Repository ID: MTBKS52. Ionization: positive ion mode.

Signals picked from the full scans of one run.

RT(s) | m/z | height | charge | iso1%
157 | 111.018 | 1.8e1 | - | -
157 | 435.151 | 1.5e1 | - | -
157 | 128.946 | 3.7e1 | - | -
159 | 169.044 | 4.7e1 | - | -
159 | 141.959 | 3.1e1 | - | -
159 | 339.054 | 1.5e1 | - | -
159 | 261.034 | 8.1e1 | - | -
159 | 137.021 | 3.2e1 | - | -
159 | 132.098 | 1.7e1 | - | -
160 | 155.030 | 5.4e1 | - | -
160 | 165.052 | 2.3e1 | - | -
160 | 123.037 | 2.3e1 | - | -
162 | 128.949 | 4.4e1 | - | -
162 | 422.150 | 3.5e1 | - | -
163 | 404.141 | 7.8e1 | - | -
163 | 308.084 | 7.4e1 | - | -
163 | 202.100 | 5.2e1 | - | -
164 | 173.122 | 3.9e1 | - | -
167 | 259.035 | 7.0e1 | - | -
167 | 157.127 | 2.1e1 | - | -
168 | 186.950 | 2.7e1 | - | -
169 | 130.964 | 4.0e1 | - | -
169 | 113.962 | 6.1e1 | - | -
171 | 159.023 | 3.9e1 | - | -
171 | 254.077 | 2.5e1 | - | -
171 | 132.095 | 4.0e1 | - | -
173 | 189.116 | 4.7e1 | - | -
174 | 141.956 | 3.6e1 | - | -
174 | 231.163 | 7.7e1 | - | -
174 | 130.965 | 4.5e1 | - | -
174 | 363.152 | 3.5e1 | - | -
175 | 128.951 | 4.1e1 | - | -
176 | 243.129 | 5.7e1 | - | -
176 | 342.209 | 4.0e1 | - | -
176 | 168.058 | 2.9e1 | - | -
176 | 157.995 | 1.6e1 | - | -
177 | 116.068 | 1.5e1 | - | -
178 | 332.209 | 4.3e1 | - | -
178 | 359.224 | 2.5e1 | - | -
179 | 235.059 | 3.8e1 | - | -
179 | 141.955 | 3.6e1 | - | -
179 | 111.019 | 2.1e1 | - | -
179 | 235.050 | 3.6e1 | - | -
180 | 145.924 | 1.9e1 | - | -
181 | 146.055 | 1.7e1 | - | -
183 | 373.238 | 2.3e1 | - | -
183 | 299.097 | 1.9e1 | - | -
183 | 136.062 | 1.6e1 | - | -
183 | 115.964 | 1.4e1 | - | -
184 | 584.195 | 4.4e1 | - | -
184 | 206.043 | 1.9e1 | - | -
185 | 169.054 | 1.5e1 | - | -
186 | 331.185 | 1.7e1 | - | -
186 | 231.166 | 7.1e1 | - | -
186 | 111.019 | 2.4e1 | - | -
186 | 434.152 | 1.5e1 | - | -
187 | 757.158 | 8.2e1 | - | -
187 | 379.132 | 2.5e1 | - | -
187 | 309.140 | 2.2e1 | - | -
187 | 157.998 | 1.8e1 | - | -
188 | 446.254 | 1.7e1 | - | -
188 | 157.082 | 1.6e1 | - | -
189 | 115.962 | 1.4e1 | - | -
190 | 113.961 | 5.1e1 | - | -
190 | 701.151 | 4.1e1 | - | -
192 | 146.057 | 7.3e1 | - | -
192 | 130.059 | 1.5e1 | - | -
192 | 321.148 | 2.3e1 | - | -
193 | 209.086 | 2.2e1 | - | -
194 | 411.077 | 3.4e1 | - | -
194 | 443.019 | 2.1e1 | - | -
194 | 165.052 | 2.0e1 | - | -
194 | 295.158 | 5.3e1 | - | -
194 | 406.119 | 3.2e1 | - | -
195 | 237.113 | 5.6e1 | - | -
195 | 267.131 | 5.5e1 | - | -
195 | 115.071 | 1.8e1 | - | -
195 | 743.192 | 2.7e1 | - | -
195 | 145.922 | 1.4e1 | - | -
199 | 141.957 | 3.1e1 | - | -
199 | 130.961 | 3.7e1 | - | -
200 | 261.139 | 7.2e1 | - | -
201 | 758.197 | 2.4e1 | - | -
201 | 232.171 | 4.7e1 | - | -
201 | 222.113 | 3.1e1 | - | -
201 | 459.172 | 2.4e1 | - | -
202 | 581.135 | 5.4e1 | - | -
203 | 145.083 | 1.5e1 | - | -
204 | 600.141 | 2.9e1 | - | -
204 | 661.086 | 2.8e1 | - | -
205 | 743.186 | 2.4e1 | - | -
205 | 147.041 | 2.7e1 | - | -
206 | 186.951 | 2.9e1 | - | -
206 | 556.236 | 1.6e1 | - | -
210 | 111.016 | 2.1e1 | - | -
211 | 157.999 | 1.8e1 | - | -
211 | 128.948 | 4.2e1 | - | -
211 | 339.103 | 1.6e1 | - | -
212 | 130.963 | 4.4e1 | - | -
214 | 743.186 | 7.5e1 | - | -
214 | 127.071 | 3.0e1 | - | -
216 | 724.044 | 2.1e1 | - | -
216 | 645.103 | 1.4e1 | - | -
217 | 1273.168 | 3.7e1 | - | -
217 | 619.084 | 2.9e1 | - | -
217 | 608.084 | 7.4e1 | 2 | 62
217 | 585.143 | 4.5e1 | - | -
217 | 611.116 | 2.2e1 | - | -
218 | 457.099 | 2.2e1 | - | -
218 | 436.168 | 5.1e1 | - | -
218 | 130.156 | 1.6e1 | - | -
219 | 495.288 | 2.3e1 | - | -
219 | 495.279 | 3.1e1 | - | -
220 | 113.960 | 4.2e1 | - | -
220 | 391.087 | 2.1e1 | - | -
220 | 111.018 | 2.8e1 | - | -
220 | 565.144 | 2.7e1 | - | -
220 | 431.091 | 2.3e1 | - | -
221 | 727.194 | 3.8e1 | - | -
221 | 186.951 | 2.3e1 | - | -
222 | 147.041 | 5.4e1 | - | -
222 | 221.076 | 2.1e1 | - | -
222 | 493.124 | 1.6e1 | - | -
223 | 773.196 | 6.7e1 | 1 | 37
224 | 111.018 | 2.7e1 | - | -
224 | 130.963 | 3.8e1 | - | -
225 | 457.106 | 1.9e1 | - | -
225 | 158.958 | 8.4e1 | - | -
225 | 128.948 | 4.2e1 | - | -
225 | 667.834 | 2.6e1 | - | -
226 | 113.962 | 4.9e1 | - | -
226 | 141.957 | 2.8e1 | - | -
226 | 744.181 | 1.6e1 | - | -
226 | 391.187 | 1.7e1 | - | -
227 | 605.136 | 1.9e1 | - | -
227 | 1231.163 | 1.5e1 | - | -
227 | 689.337 | 1.5e1 | - | -
227 | 209.117 | 1.5e1 | - | -
228 | 608.584 | 5.3e1 | - | -
228 | 1794.300 | 5.1e1 | 1 | 130
228 | 1774.358 | 3.4e1 | - | -
228 | 604.121 | 3.3e1 | - | -
228 | 1183.243 | 6.3e1 | - | -
228 | 680.051 | 5.6e1 | - | -
228 | 681.057 | 5.0e1 | 1 | 53
228 | 1739.385 | 4.9e1 | - | -
228 | 405.156 | 3.8e1 | - | -
228 | 598.129 | 2.7e1 | - | -
229 | 461.097 | 3.9e1 | - | -
229 | 619.085 | 3.7e1 | - | -
229 | 338.538 | 3.1e1 | - | -
229 | 587.231 | 2.0e1 | - | -
229 | 635.060 | 6.0e1 | - | -
229 | 406.154 | 5.9e1 | - | -
229 | 1213.157 | 2.9e1 | - | -
229 | 629.110 | 1.9e1 | - | -
230 | 609.095 | 4.3e1 | - | -
230 | 207.060 | 2.0e1 | - | -
231 | 614.125 | 5.0e1 | - | -
231 | 158.955 | 5.6e1 | - | -
231 | 473.235 | 2.9e1 | - | -
232 | 1163.264 | 7.2e1 | - | -
232 | 608.085 | 6.9e1 | - | -
232 | 302.198 | 2.4e1 | - | -
232 | 636.059 | 2.2e1 | - | -
232 | 318.021 | 1.9e1 | - | -
232 | 629.119 | 1.7e1 | - | -
232 | 1201.219 | 1.4e1 | - | -
233 | 1183.212 | 5.2e1 | - | -
233 | 1199.185 | 5.2e1 | - | -
233 | 113.957 | 2.7e1 | - | -
233 | 377.131 | 1.5e1 | - | -
234 | 587.112 | 6.6e1 | - | -
234 | 169.044 | 3.0e1 | - | -
235 | 385.118 | 3.6e1 | - | -
235 | 524.142 | 3.0e1 | - | -
235 | 773.191 | 1.8e1 | - | -
236 | 663.065 | 2.1e1 | - | -
236 | 627.141 | 6.7e1 | - | -
236 | 644.139 | 6.3e1 | - | -
236 | 447.077 | 4.7e1 | - | -
236 | 625.119 | 3.2e1 | - | -
237 | 649.100 | 4.1e1 | - | -
237 | 787.190 | 2.5e1 | - | -
238 | 640.753 | 2.4e1 | - | -
238 | 640.256 | 6.3e1 | - | -
238 | 186.956 | 3.3e1 | - | -
239 | 757.199 | 7.5e1 | - | -
239 | 338.059 | 4.7e1 | - | -
240 | 141.955 | 3.6e1 | - | -
241 | 158.957 | 7.9e1 | - | -
241 | 355.063 | 3.8e1 | - | -
241 | 207.130 | 2.9e1 | - | -
241 | 186.953 | 2.8e1 | - | -
241 | 765.338 | 1.9e1 | - | -
242 | 209.144 | 5.3e1 | - | -
242 | 128.947 | 4.2e1 | - | -
242 | 191.139 | 2.7e1 | - | -
242 | 661.291 | 2.0e1 | - | -
242 | 157.998 | 1.4e1 | - | -
